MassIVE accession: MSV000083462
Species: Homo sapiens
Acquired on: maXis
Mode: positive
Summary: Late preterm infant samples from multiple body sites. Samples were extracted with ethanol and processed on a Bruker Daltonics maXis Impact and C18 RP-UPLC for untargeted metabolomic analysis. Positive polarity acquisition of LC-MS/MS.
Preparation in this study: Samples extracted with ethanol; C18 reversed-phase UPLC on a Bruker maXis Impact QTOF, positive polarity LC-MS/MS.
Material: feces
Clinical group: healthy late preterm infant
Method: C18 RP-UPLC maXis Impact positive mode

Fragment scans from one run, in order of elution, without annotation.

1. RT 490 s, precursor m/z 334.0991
{"mz_values": [149.0595,105.0332,150.0629,215.0248], "intensity_values": [10000,2832,1306,973]}

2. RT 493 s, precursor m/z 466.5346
{"mz_values": [466.5367,337.1010,215.0273], "intensity_values": [10000,1050,441]}

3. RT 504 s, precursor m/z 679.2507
{"mz_values": [365.1366,337.1055,366.1411,338.1096], "intensity_values": [10000,5068,2126,929]}

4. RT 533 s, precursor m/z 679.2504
{"mz_values": [365.1363,337.1053,366.1398,338.1092], "intensity_values": [10000,4648,2354,906]}

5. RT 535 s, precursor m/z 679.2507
{"mz_values": [365.1368,337.1055,366.1406,338.1082], "intensity_values": [10000,4968,2267,961]}

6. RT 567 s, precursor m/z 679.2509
{"mz_values": [365.1368,337.1060,366.1404,338.1086], "intensity_values": [10000,4717,2256,916]}

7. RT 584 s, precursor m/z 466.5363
{"mz_values": [466.5356,337.1059], "intensity_values": [10000,316]}

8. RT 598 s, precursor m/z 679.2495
{"mz_values": [365.1367,337.1056,366.1411,338.1091], "intensity_values": [10000,4336,2128,1182]}

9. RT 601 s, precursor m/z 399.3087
{"mz_values": [399.3099,115.9637,117.9569,163.0709,135.9724], "intensity_values": [10000,1121,569,563,432]}

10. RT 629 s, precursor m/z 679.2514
{"mz_values": [365.1369,337.1054,366.1391,338.1101], "intensity_values": [10000,4207,1910,815]}

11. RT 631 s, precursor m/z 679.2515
{"mz_values": [365.1370,337.1058,366.1408,338.1094], "intensity_values": [10000,4167,2162,886]}

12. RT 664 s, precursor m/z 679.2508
{"mz_values": [365.1369,337.1055,366.1393,338.1090], "intensity_values": [10000,5161,2432,969]}

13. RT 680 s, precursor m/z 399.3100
{"mz_values": [399.3098,115.9642,133.9754,116.9721,352.6729,117.9574,397.2928,311.9527], "intensity_values": [10000,1163,1031,629,402,359,352,336]}

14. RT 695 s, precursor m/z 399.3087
{"mz_values": [399.3076,115.9635,117.9592,118.9704,133.9718], "intensity_values": [10000,1372,812,400,371]}

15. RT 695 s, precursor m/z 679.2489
{"mz_values": [365.1373,337.1060,366.1410,338.1112,367.1423], "intensity_values": [10000,5986,2820,1103,650]}

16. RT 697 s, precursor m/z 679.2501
{"mz_values": [365.1364,337.1046,366.1435,338.1056], "intensity_values": [10000,5435,1996,966]}

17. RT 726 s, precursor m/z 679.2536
{"mz_values": [365.1368,337.1063,366.1418,338.1099], "intensity_values": [10000,4871,2255,1110]}

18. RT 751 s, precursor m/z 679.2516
{"mz_values": [365.1369,337.1057,366.1400,338.1104], "intensity_values": [10000,4680,2396,948]}

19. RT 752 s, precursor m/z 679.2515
{"mz_values": [365.1378,337.1065,366.1418,338.1090,367.1454], "intensity_values": [10000,5464,2520,1190,411]}
